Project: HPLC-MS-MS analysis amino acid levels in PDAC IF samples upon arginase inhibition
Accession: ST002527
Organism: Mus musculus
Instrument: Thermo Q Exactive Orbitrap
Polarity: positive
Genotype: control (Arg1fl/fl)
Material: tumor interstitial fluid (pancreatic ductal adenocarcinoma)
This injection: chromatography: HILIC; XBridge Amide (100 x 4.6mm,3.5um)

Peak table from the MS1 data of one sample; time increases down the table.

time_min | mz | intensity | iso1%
3.59 | 383.3156 | 3.6e5 | 25
3.59 | 299.1321 | 3.4e5 | -
3.59 | 119.0808 | 3.1e5 | -
3.59 | 352.3205 | 3.0e5 | -
3.59 | 407.1378 | 2.9e5 | -
3.59 | 409.2805 | 2.9e5 | -
3.59 | 494.2059 | 2.5e5 | -
3.59 | 413.1952 | 2.1e5 | -
3.59 | 411.3459 | 2.0e5 | -
3.59 | 340.0846 | 1.9e5 | -
3.59 | 267.2681 | 1.9e5 | -
3.59 | 399.1919 | 1.7e5 | -
3.59 | 430.2088 | 1.7e5 | -
3.59 | 450.3071 | 1.5e5 | -
3.59 | 392.2536 | 1.5e5 | -
3.59 | 429.3570 | 1.5e5 | -
3.59 | 430.2223 | 1.5e5 | -
3.59 | 407.3010 | 1.4e5 | -
3.59 | 452.3370 | 1.4e5 | -
3.59 | 441.7869 | 1.1e5 | -
3.59 | 421.2322 | 1.1e5 | -
3.59 | 369.1258 | 1.0e5 | -
3.59 | 361.2335 | 9.8e4 | -
3.59 | 291.1928 | 9.3e4 | -
3.59 | 449.3661 | 9.3e4 | -
3.59 | 422.1853 | 8.7e4 | -
3.61 | 439.2815 | 5.0e5 | 23
3.61 | 369.1823 | 3.4e5 | -
3.61 | 263.1277 | 2.2e5 | -
3.61 | 98.3201 | 2.2e5 | -
3.61 | 326.3052 | 2.1e5 | -
3.61 | 423.3072 | 2.1e5 | -
3.61 | 448.3629 | 1.9e5 | -
3.61 | 443.2403 | 1.7e5 | -
3.61 | 336.3257 | 1.7e5 | -
3.61 | 374.3255 | 1.0e5 | -
3.61 | 60.0638 | 8.7e4 | -
3.63 | 253.2525 | 3.5e5 | -
3.63 | 198.0525 | 3.5e5 | -
3.63 | 474.4144 | 3.0e5 | -
3.63 | 482.4047 | 2.7e5 | -
3.63 | 478.3735 | 2.6e5 | -
3.63 | 353.2676 | 2.2e5 | -
3.63 | 117.0697 | 2.2e5 | -
3.63 | 132.0807 | 1.9e5 | -
3.63 | 279.1225 | 1.7e5 | -
3.63 | 369.2397 | 1.6e5 | -
3.63 | 97.5790 | 1.5e5 | -
3.63 | 459.3065 | 1.5e5 | -
3.63 | 262.2012 | 1.4e5 | -
3.63 | 468.3885 | 1.4e5 | -
3.63 | 300.2895 | 1.3e5 | -
3.63 | 438.3782 | 1.3e5 | -
3.63 | 277.1067 | 1.2e5 | -
3.63 | 103.5524 | 1.2e5 | -
3.63 | 391.1643 | 1.2e5 | -
3.63 | 115.0542 | 1.1e5 | -
3.63 | 381.3146 | 1.0e5 | -
3.66 | 339.2890 | 4.1e5 | 34
3.66 | 103.8015 | 4.0e5 | -
3.66 | 108.0580 | 3.7e5 | -
3.66 | 346.3313 | 3.3e5 | -
3.66 | 176.1069 | 2.1e5 | -
3.66 | 165.0757 | 2.0e5 | -
3.66 | 429.2267 | 1.9e5 | -
3.66 | 403.3415 | 1.8e5 | -
3.66 | 107.0854 | 1.7e5 | -
3.66 | 147.0651 | 1.6e5 | -
3.66 | 263.2368 | 1.5e5 | -
3.66 | 129.0545 | 1.3e5 | -
3.66 | 421.3170 | 1.3e5 | -
3.66 | 380.3367 | 1.2e5 | -
3.66 | 104.0522 | 1.1e5 | -
3.66 | 108.3089 | 1.1e5 | -
3.66 | 71.0848 | 1.1e5 | -
3.66 | 243.1014 | 1.0e5 | -
3.66 | 71.0837 | 9.6e4 | -
3.66 | 467.1819 | 8.8e4 | -
3.66 | 127.0389 | 8.7e4 | -
3.66 | 91.0542 | 7.8e4 | -
3.66 | 61.0281 | 6.0e4 | -
3.68 | 283.1551 | 5.0e5 | -
3.68 | 265.2524 | 3.6e5 | -
3.68 | 390.2945 | 3.0e5 | -
3.68 | 388.3050 | 1.8e5 | -
3.68 | 268.1261 | 1.7e5 | -
3.68 | 106.0456 | 1.5e5 | -
3.68 | 332.1489 | 1.1e5 | -
3.68 | 373.3499 | 9.6e4 | -
3.68 | 69.0320 | 9.5e4 | -
3.68 | 328.3209 | 9.2e4 | -
3.68 | 69.0329 | 8.1e4 | -
3.68 | 249.1962 | 7.8e4 | -
3.68 | 109.2969 | 7.7e4 | -
3.70 | 400.3784 | 4.7e5 | 27
3.70 | 133.0645 | 4.4e5 | -
3.70 | 121.0628 | 9.6e4 | -
3.70 | 298.0836 | 9.2e4 | -
3.70 | 105.8980 | 8.8e4 | -
3.70 | 489.3171 | 8.4e4 | -
